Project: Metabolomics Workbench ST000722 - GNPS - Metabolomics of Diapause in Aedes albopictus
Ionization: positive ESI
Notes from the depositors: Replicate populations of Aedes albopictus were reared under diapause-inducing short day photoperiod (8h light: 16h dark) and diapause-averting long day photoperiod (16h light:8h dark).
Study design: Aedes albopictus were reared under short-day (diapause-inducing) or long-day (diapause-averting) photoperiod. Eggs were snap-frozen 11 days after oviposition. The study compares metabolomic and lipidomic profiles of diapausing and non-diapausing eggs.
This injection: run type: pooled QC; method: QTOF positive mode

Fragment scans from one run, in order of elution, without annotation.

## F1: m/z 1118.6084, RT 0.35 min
282.179:8 403.199:9 551.353:13 622.384:8 649.356:27 692.418:8 693.421:12 717.067:11 762.437:13 770.066:8 817.380:8 875.062:10 876.061:11 877.062:16 878.059:16 948.491:20 1039.059:10 1078.569:8 1097.441:8 1097.590:13 1101.382:10 1116.031:29 1116.176:45 1116.317:38 1116.460:27 1116.598:18 1116.753:8 1118.604:100

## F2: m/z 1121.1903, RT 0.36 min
551.357:17 622.386:20 649.355:57 650.351:24 693.429:28 736.464:19 948.494:22 949.493:19 993.951:23 1036.061:17 1086.376:19 1097.449:29 1097.586:28 1097.727:17 1116.169:52 1116.199:28 1116.314:95 1116.458:68 1116.598:43 1116.751:32 1116.899:23 1117.583:25 1118.607:65 1118.747:69 1118.883:64 1119.034:34 1119.166:23 1121.179:100

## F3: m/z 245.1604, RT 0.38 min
72.084:2 96.923:2 104.989:2 112.895:100 114.091:10 131.117:2 156.110:3 184.148:3 201.170:51 209.169:2 227.185:8 245.160:47

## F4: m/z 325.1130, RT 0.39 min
85.025:2 112.895:26 114.892:63 116.887:22 136.942:18 137.058:4 166.951:27 168.944:15 171.106:2 174.847:5 195.041:6 209.059:3 226.986:100 242.040:3 242.954:3 243.002:10 243.029:3 243.076:4 248.782:31 250.137:3 250.774:6 250.785:10 251.033:22 264.942:4 265.018:10 265.043:6 290.170:6

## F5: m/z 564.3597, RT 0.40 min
112.894:36 114.892:27 136.938:19 138.938:5 210.870:6 212.870:7 212.971:7 234.914:7 268.830:8 270.826:24 284.801:6 286.800:24 292.877:42 294.872:43 308.848:22 310.845:23 332.896:5 368.807:9 368.905:6 384.776:11 464.788:10 466.783:100 466.878:7 482.758:5 488.821:6 504.801:5 547.335:6 564.356:19

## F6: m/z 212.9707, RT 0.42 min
112.895:14 114.893:100 196.047:5 212.972:38

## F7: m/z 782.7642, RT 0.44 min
112.897:3 136.940:6 210.872:4 234.917:20 236.915:9 292.876:19 308.851:26 316.920:9 332.895:28 334.892:16 390.854:8 406.827:7 414.893:5 430.875:4 432.870:4 486.855:2 488.833:37 504.804:15 512.880:7 528.857:6 530.849:9 586.806:54 602.779:28 610.850:4 626.833:4 684.789:25 684.835:4 782.768:100

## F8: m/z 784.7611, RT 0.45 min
136.938:7 234.916:17 292.878:10 294.876:13 308.850:13 310.847:19 316.921:8 332.896:20 334.894:9 392.847:6 392.909:15 406.824:6 408.824:5 408.926:6 488.829:12 490.831:33 504.804:8 506.802:18 512.879:7 528.860:7 586.809:9 588.805:49 588.865:8 588.916:7 604.782:26 686.783:20 686.871:14 784.759:100

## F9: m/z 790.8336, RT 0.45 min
136.940:9 218.944:10 234.916:24 300.947:6 308.853:1 316.921:51 332.894:36 334.891:1 398.922:10 414.898:30 430.863:3 430.884:1 436.948:2 496.898:44 504.797:1 512.874:49 528.850:7 594.879:59 605.542:1 610.853:55 626.832:3 632.895:1 684.821:1 692.854:33 692.972:1 708.839:2 730.892:1 790.835:100

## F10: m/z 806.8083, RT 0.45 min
136.939:7 218.943:6 234.918:34 316.920:35 332.895:70 414.896:35 430.873:16 512.876:70 528.847:48 610.853:100 626.825:50 708.828:29 806.810:100

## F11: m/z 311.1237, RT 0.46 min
112.896:11 114.893:38 135.084:1 136.940:8 138.939:2 153.055:1 176.872:1 191.105:1 197.059:1 209.115:7 210.874:2 212.849:3 212.867:11 212.972:13 234.918:3 236.916:2 237.111:6 251.030:5 255.123:5 266.849:2 293.174:2 293.213:1 311.125:100

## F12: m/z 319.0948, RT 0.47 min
94.929:3 122.923:6 136.939:41 138.938:42 176.875:1 218.942:10 219.944:1 220.900:8 220.941:19 221.032:2 221.053:2 234.916:12 236.915:11 274.907:4 319.097:100

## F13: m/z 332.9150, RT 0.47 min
136.939:100 234.917:63

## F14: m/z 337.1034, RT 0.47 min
94.930:2 96.926:2 112.892:1 136.939:8 138.936:28 140.937:8 176.875:4 178.871:5 192.902:1 194.906:4 234.922:1 236.913:18 237.912:1 238.914:17 239.069:1 239.101:1 255.090:1 262.903:1 276.849:1 277.035:1 277.076:1 277.118:1 292.883:6 337.103:100

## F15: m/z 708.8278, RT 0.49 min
136.939:18 176.872:15 218.945:15 234.916:52 235.039:5 316.919:45 323.124:4 332.894:53 333.115:8 414.897:47 414.959:4 415.017:7 415.037:7 425.137:43 430.873:11 453.165:27 481.186:10 512.876:77 513.117:9 528.841:12 550.827:7 610.856:100 610.966:10 610.992:4 611.045:8 646.976:4 648.798:4 708.823:52

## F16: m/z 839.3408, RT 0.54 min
425.135:47 453.166:100 839.340:13

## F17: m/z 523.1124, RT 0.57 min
425.134:100 441.129:2 523.114:7

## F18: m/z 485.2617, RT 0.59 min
71.062:21 185.002:1 245.052:1 284.175:2 399.167:2 425.128:5 425.151:2 443.237:4 467.331:1 468.352:5 485.267:100

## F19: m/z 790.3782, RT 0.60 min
105.070:4 121.064:3 267.120:4 267.137:2 281.096:5 369.162:2 376.174:3 376.205:3 387.180:100 404.210:53 415.213:13 416.219:2 432.236:6 438.189:3 453.168:10 454.168:10 454.190:2 455.166:3 456.173:4 519.439:3 605.550:24 790.375:37

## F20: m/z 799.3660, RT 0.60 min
385.164:11 385.191:3 437.185:2 453.168:100 454.169:5 455.169:12 799.371:22

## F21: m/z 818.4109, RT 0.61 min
119.085:9 135.080:2 267.121:2 281.139:5 387.180:31 404.206:22 415.211:100 432.238:60 818.411:39

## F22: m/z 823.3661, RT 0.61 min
409.159:42 437.193:100 453.169:17 823.365:45

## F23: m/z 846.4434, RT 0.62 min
119.086:12 135.081:4 281.139:10 295.118:3 397.202:3 415.211:100 432.237:50 846.441:22

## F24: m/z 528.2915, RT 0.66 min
112.896:6 113.071:3 119.086:39 125.951:2 133.084:6 135.080:11 147.059:4 177.122:3 195.123:5 199.982:4 239.143:2 262.031:2 274.044:2 281.140:8 283.173:8 295.114:4 327.201:32 415.208:100 453.171:5 454.166:41 468.136:14 493.366:9 511.389:18 528.296:46

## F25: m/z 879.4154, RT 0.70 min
415.211:11 416.215:11 432.238:6 433.244:5 437.194:13 447.203:2 448.207:3 453.165:7 465.213:100 465.289:3 879.421:57

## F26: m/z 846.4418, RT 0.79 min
119.086:9 135.080:3 281.139:8 295.118:2 397.201:2 415.211:100 432.238:26 846.443:14

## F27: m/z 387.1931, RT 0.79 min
175.015:33 227.046:2 231.076:6 275.068:12 313.118:4 314.123:13 331.130:100 370.186:19 387.192:96

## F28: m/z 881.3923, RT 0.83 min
453.167:15 467.183:100 881.386:23

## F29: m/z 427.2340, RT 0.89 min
59.063:17 89.059:1 119.085:5 133.065:1 179.111:1 283.176:1 284.174:1 336.093:1 336.104:1 374.283:1 392.251:1 409.270:1 410.213:1 410.319:5 427.233:100

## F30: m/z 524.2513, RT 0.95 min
331.130:10 377.091:5 387.193:7 395.102:19 433.154:7 451.165:100 507.228:8

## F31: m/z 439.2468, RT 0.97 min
83.048:5 103.071:4 111.041:4 111.047:5 115.063:3 119.085:100 127.118:4 133.064:23 135.083:4 245.109:5 261.112:45 305.166:5 305.183:8 319.131:3 365.169:5 365.185:5 386.321:5 421.219:10 422.313:9 439.243:71

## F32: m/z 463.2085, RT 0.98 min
59.062:13 180.093:2 214.077:2 340.085:2 342.025:1 365.132:4 372.049:9 372.069:1 372.087:1 381.105:5 403.215:3 421.176:2 422.172:7 422.194:1 428.255:2 463.210:100

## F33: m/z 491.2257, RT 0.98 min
59.062:100 147.051:4 195.119:6 409.145:6 409.167:9 456.213:7

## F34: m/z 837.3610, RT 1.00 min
422.198:3 423.156:86 438.196:2 453.169:100 495.218:32 837.366:48

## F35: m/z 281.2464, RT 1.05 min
57.072:5 67.056:3 69.036:3 81.072:4 107.085:3 111.116:3 121.027:2 121.101:3 123.033:6 123.114:2 133.065:7 135.081:7 141.131:2 147.064:2 147.117:3 149.023:58 150.026:89 151.027:100 203.177:3 205.087:6 206.087:8 207.093:17 245.228:4 253.249:3 263.187:2 263.235:7 281.247:33

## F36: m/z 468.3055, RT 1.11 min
88.112:2 100.110:2 119.084:1 174.127:14 184.071:19 239.143:5 239.152:3 285.237:1 348.152:2 395.088:1 408.161:4 409.168:3 415.310:8 433.327:11 450.288:11 451.145:1 451.255:1 451.358:5 451.391:3 468.307:100

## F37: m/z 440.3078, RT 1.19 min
85.100:5 89.061:8 132.079:4 133.084:11 141.163:2 147.118:2 174.127:99 180.975:4 195.120:3 229.200:3 229.214:2 267.191:3 271.138:2 273.237:5 283.172:22 299.254:4 347.249:94 379.307:3 405.309:6 422.222:3 423.203:6 423.304:6 423.333:100 423.386:3 440.307:60

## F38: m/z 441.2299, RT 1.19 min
59.062:8 71.094:4 119.085:48 133.083:8 134.086:1 145.078:4 145.105:4 174.127:60 175.131:43 177.102:4 347.245:4 348.254:50 381.123:13 423.253:14 423.314:10 424.327:25 424.340:16 424.364:9 441.236:100

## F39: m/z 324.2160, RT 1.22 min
79.057:2 81.072:4 88.110:2 95.089:3 121.101:3 123.082:6 131.065:6 139.074:6 149.021:31 149.039:5 161.136:5 189.161:4 201.173:2 205.077:6 205.088:4 205.099:6 220.161:4 237.153:8 265.132:7 265.160:4 279.155:30 279.177:5 306.157:10 306.240:7 307.219:7 307.254:19 324.212:100

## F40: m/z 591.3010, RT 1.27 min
59.063:3 59.073:2 89.061:2 119.096:3 133.085:5 176.011:2 204.040:5 291.229:4 292.240:4 313.155:3 313.236:6 368.059:6 416.218:4 418.269:2 437.208:2 449.152:5 467.161:2 470.159:3 472.259:2 531.206:2 532.258:4 574.235:34 574.284:2 574.391:20 574.421:8 589.519:2 589.574:4 591.309:100

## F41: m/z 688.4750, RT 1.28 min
272.257:3 274.274:100 505.352:3 547.473:5 671.506:4

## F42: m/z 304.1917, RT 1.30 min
58.068:16 91.054:32 95.050:4 95.089:13 107.049:17 107.059:6 107.083:6 113.058:18 135.080:100 157.107:19 193.124:26 212.235:72 255.160:12 255.193:4 287.110:6 287.151:16 287.176:19 304.194:91

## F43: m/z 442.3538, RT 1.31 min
59.060:3 85.027:3 88.114:3 119.081:3 133.066:2 135.087:1 144.101:2 145.065:2 175.135:2 322.246:1 397.212:8 425.281:3 425.317:2 442.353:100

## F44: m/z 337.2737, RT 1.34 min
59.062:100 81.070:2 109.103:3 119.088:4 187.110:4 201.047:2 279.091:5 291.274:2 337.270:53

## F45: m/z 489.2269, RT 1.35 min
59.062:31 74.097:1 75.100:1 119.083:7 120.089:5 130.061:1 133.069:1 135.083:3 136.081:1 249.115:2 281.130:2 281.144:1 282.140:1 319.170:1 392.343:3 415.209:5 416.217:18 429.166:1 431.158:1 431.177:1 472.278:25 489.226:100

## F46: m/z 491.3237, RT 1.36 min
59.062:1 86.099:1 104.110:2 124.998:1 163.055:1 166.065:2 184.072:13 193.041:1 215.141:1 223.054:3 271.205:2 279.107:2 279.130:1 297.124:1 319.040:1 319.056:2 335.176:2 375.113:9 430.178:1 431.174:21 447.349:2 456.341:1 489.763:1 491.324:100

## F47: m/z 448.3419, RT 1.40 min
223.051:7 271.208:4 279.111:4 319.050:5 335.174:5 375.111:17 431.173:100 448.342:39

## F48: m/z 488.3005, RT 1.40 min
74.096:2 119.085:59 133.066:3 133.082:5 135.081:16 147.066:4 223.068:2 249.110:5 281.136:12 391.341:44 408.368:13 415.213:88 471.274:100 471.319:4 488.305:75

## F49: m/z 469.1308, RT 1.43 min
59.060:1 119.083:1 129.104:2 173.139:1 180.977:1 265.139:1 349.167:12 409.169:2 409.187:1 409.219:2 469.131:100

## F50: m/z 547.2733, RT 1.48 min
59.061:4 89.060:4 119.085:5 121.065:3 133.085:9 134.090:4 165.089:3 177.112:4 184.077:4 247.204:6 248.209:6 291.231:9 292.234:10 336.260:5 403.236:7 404.234:12 442.322:2 486.349:2 487.161:3 529.361:5 530.374:100 547.274:49

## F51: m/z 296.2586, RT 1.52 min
121.029:2 149.023:100 205.085:19 279.160:20 296.261:4
